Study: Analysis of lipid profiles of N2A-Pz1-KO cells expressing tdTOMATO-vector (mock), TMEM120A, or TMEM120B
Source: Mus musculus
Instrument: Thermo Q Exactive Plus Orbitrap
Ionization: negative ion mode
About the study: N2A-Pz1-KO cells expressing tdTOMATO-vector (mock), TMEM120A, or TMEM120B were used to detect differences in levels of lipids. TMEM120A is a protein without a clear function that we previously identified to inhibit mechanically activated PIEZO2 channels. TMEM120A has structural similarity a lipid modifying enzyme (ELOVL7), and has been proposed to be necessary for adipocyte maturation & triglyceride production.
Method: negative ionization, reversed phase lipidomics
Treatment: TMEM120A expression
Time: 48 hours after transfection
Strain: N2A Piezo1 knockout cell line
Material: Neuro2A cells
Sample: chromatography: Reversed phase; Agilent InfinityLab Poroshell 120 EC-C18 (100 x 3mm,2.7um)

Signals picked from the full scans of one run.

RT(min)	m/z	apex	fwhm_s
15.25	703.568	3.9e4	8
15.26	694.673	5.6e4	10
15.26	723.615	5.1e4	12
15.27	908.692	4.9e4	12
15.27	893.699	4.6e4	12
15.28	961.727	1.3e5	13
15.28	1041.757	5.5e4	14
15.28	797.690	5.1e4	10
15.28	675.571	4.8e4	10
15.28	473.283	4.1e4	66
15.29	742.629	1.6e5	22
15.29	773.632	5.5e4	11
15.31	984.768	2.8e5	16
15.31	591.608	1.9e5	22
15.31	293.179	6.8e4	176
15.31	670.607	4.8e4	11
15.31	936.710	4.5e4	15
15.32	1020.767	8.8e4	13
15.32	716.586	4.0e4	3
15.33	740.605	9.2e4	11
15.33	844.861	6.8e4	11
15.33	962.734	7.8e4	25
15.34	257.240	9.3e4	5
15.34	713.585	8.9e4	10
15.34	687.571	8.7e4	11
15.34	627.536	4.2e4	9
15.35	645.560	1.0e5	11
15.35	541.475	6.7e4	10
15.35	782.727	3.9e4	13
15.36	764.652	1.8e5	10
15.36	417.322	9.0e4	387
15.36	714.589	8.8e4	10
15.36	672.578	5.4e4	10
15.36	915.914	4.6e4	11
15.37	669.604	8.7e4	11
15.37	316.908	4.5e4	45
15.38	695.621	1.2e5	12
15.38	843.858	9.9e4	10
15.38	480.487	5.6e4	12
15.38	568.495	4.7e4	12
15.39	671.575	6.8e4	11
15.39	799.648	5.8e4	10
15.39	1010.783	4.4e4	19
15.39	587.502	9.1e4	10
15.39	589.593	4.1e4	18
15.39	709.709	3.9e4	13
15.40	623.918	1.9e5	472
15.40	531.514	1.8e5	11
15.40	479.483	1.7e5	10
15.40	651.604	6.8e4	10
15.40	723.725	6.7e4	12
15.40	944.773	4.8e4	18
15.41	603.608	1.1e5	14
15.42	919.760	6.2e4	15
15.43	617.624	1.8e5	13
15.43	257.240	1.0e5	5
15.44	789.664	4.4e4	14
15.45	605.624	2.4e5	16
15.45	918.756	1.0e5	16
15.45	618.628	9.3e4	11
15.45	751.649	5.3e4	13
15.46	257.240	9.9e4	3
15.46	790.732	8.4e4	10
15.47	972.768	4.3e4	16
15.48	816.747	2.5e5	10
15.48	427.054	5.6e4	149
15.49	961.772	1.4e5	17
15.49	621.647	5.0e4	10
15.50	290.969	1.1e5	105
15.51	799.705	6.1e4	8
15.51	286.000	5.5e4	113
15.51	1068.787	4.5e4	15
15.52	817.750	1.3e5	10
15.52	886.907	5.2e4	11
15.52	990.761	4.8e4	15
15.52	842.765	7.5e4	10
15.52	634.659	7.3e4	20
15.52	271.228	4.7e4	188
15.54	716.606	7.7e4	10
15.54	963.743	6.4e4	15
15.54	717.598	5.3e4	10
15.54	725.631	5.1e4	15
15.54	743.626	4.9e4	9
15.55	1012.798	2.2e5	17
15.55	989.758	7.0e4	16
15.55	805.750	4.5e4	11
15.55	1048.797	4.3e4	14
15.56	801.663	1.1e5	9
15.56	257.240	9.6e4	5
15.57	715.602	1.5e5	10
15.57	885.904	7.8e4	11
15.58	313.165	5.4e4	278
15.58	741.617	8.6e4	10
15.58	827.679	7.2e4	10
15.58	804.747	6.4e4	12
15.59	769.640	3.9e4	11
15.60	633.656	1.5e5	21
15.60	742.621	1.3e5	11
15.60	792.683	9.2e4	10
15.60	830.762	4.2e4	12
15.60	724.655	3.8e4	10
15.61	697.637	7.0e4	11
15.61	828.682	4.3e4	11
15.62	767.671	1.2e5	11
15.63	791.679	1.7e5	11
15.63	768.638	7.8e4	10
15.63	863.696	7.0e4	10
15.63	723.652	6.9e4	12
15.64	673.593	5.9e4	11
15.65	765.773	4.2e4	16
15.68	753.664	6.2e4	10
15.70	1038.813	4.1e4	18
15.71	821.737	6.5e4	9
15.71	820.769	1.4e5	11
15.72	645.655	8.3e4	16
15.73	659.671	1.5e5	16
15.73	827.736	3.9e4	8
15.75	446.969	4.9e4	115
15.75	646.659	4.4e4	16
15.76	1014.814	3.0e5	19
15.76	661.687	2.9e5	15
15.76	647.671	1.7e5	16
15.76	775.615	1.1e5	62
15.77	927.950	5.5e4	9
15.80	1015.818	1.9e5	18
15.80	989.803	4.2e4	17
15.81	743.634	7.7e4	11
15.81	770.654	7.2e4	10
15.81	676.707	5.4e4	22
15.81	1043.804	5.1e4	12
15.81	830.697	3.9e4	9
15.82	1040.829	2.8e5	19
15.82	832.778	7.1e4	10
15.82	1017.789	6.2e4	15
15.82	299.202	4.8e4	261
15.83	1066.847	5.6e4	18
15.83	709.564	4.4e4	11
15.84	829.694	5.6e4	10
15.86	1113.600	8.7e4	8
15.86	796.670	4.6e4	10
15.87	819.710	6.3e4	10
15.88	675.704	1.0e5	23
15.88	257.819	4.3e4	57
15.89	725.668	6.2e4	10
15.91	769.651	4.1e4	10
15.93	821.568	4.0e4	66
15.95	820.779	4.1e4	10
15.96	561.562	8.6e4	11
15.96	847.799	3.1e5	11
15.96	897.779	8.5e4	9
15.97	255.822	4.6e4	47
15.98	849.771	5.1e4	11
15.98	702.723	5.0e4	10
15.99	690.723	5.8e4	16
16.00	937.773	1.9e5	11
16.00	872.811	1.0e5	11
16.00	923.795	7.2e4	10
16.00	687.704	4.9e4	17
16.01	701.719	7.9e4	13
16.03	703.735	1.8e5	16
16.09	1042.845	1.9e5	21
16.09	689.720	1.1e5	18
16.09	1068.862	2.3e5	20
16.09	822.729	9.8e4	12
16.10	1045.819	5.3e4	15
16.11	795.711	1.3e5	10
16.11	468.247	6.5e4	230
16.13	821.726	1.9e5	10
16.14	1053.888	8.6e4	11
16.14	847.743	6.8e4	12
16.14	365.176	3.9e4	30
16.16	286.039	5.3e4	30
16.16	718.754	4.3e4	23
16.17	225.150	4.6e4	80
16.17	848.747	4.2e4	10
16.22	717.751	7.3e4	24
16.23	874.827	1.0e5	11
16.24	941.763	6.5e4	10
16.25	925.810	1.4e5	11
16.25	900.842	1.3e5	10
16.25	624.919	6.0e4	423
16.26	875.830	6.8e4	10
16.26	263.035	6.3e4	174
16.26	969.785	4.3e4	11
16.28	1027.821	3.8e4	13
16.29	926.857	1.4e5	11
16.29	951.828	1.3e5	11
16.29	967.813	1.1e5	12
16.29	901.845	8.1e4	10
16.30	968.781	6.1e4	11
16.33	745.782	1.2e5	19
16.34	731.766	8.3e4	18
16.34	743.766	6.0e4	15
16.34	952.874	4.0e4	12
16.34	977.843	3.9e4	12
16.39	914.857	3.9e4	10
16.40	765.627	4.1e4	9
16.41	849.759	2.9e5	11
16.41	732.769	4.9e4	15
16.41	746.785	6.9e4	18
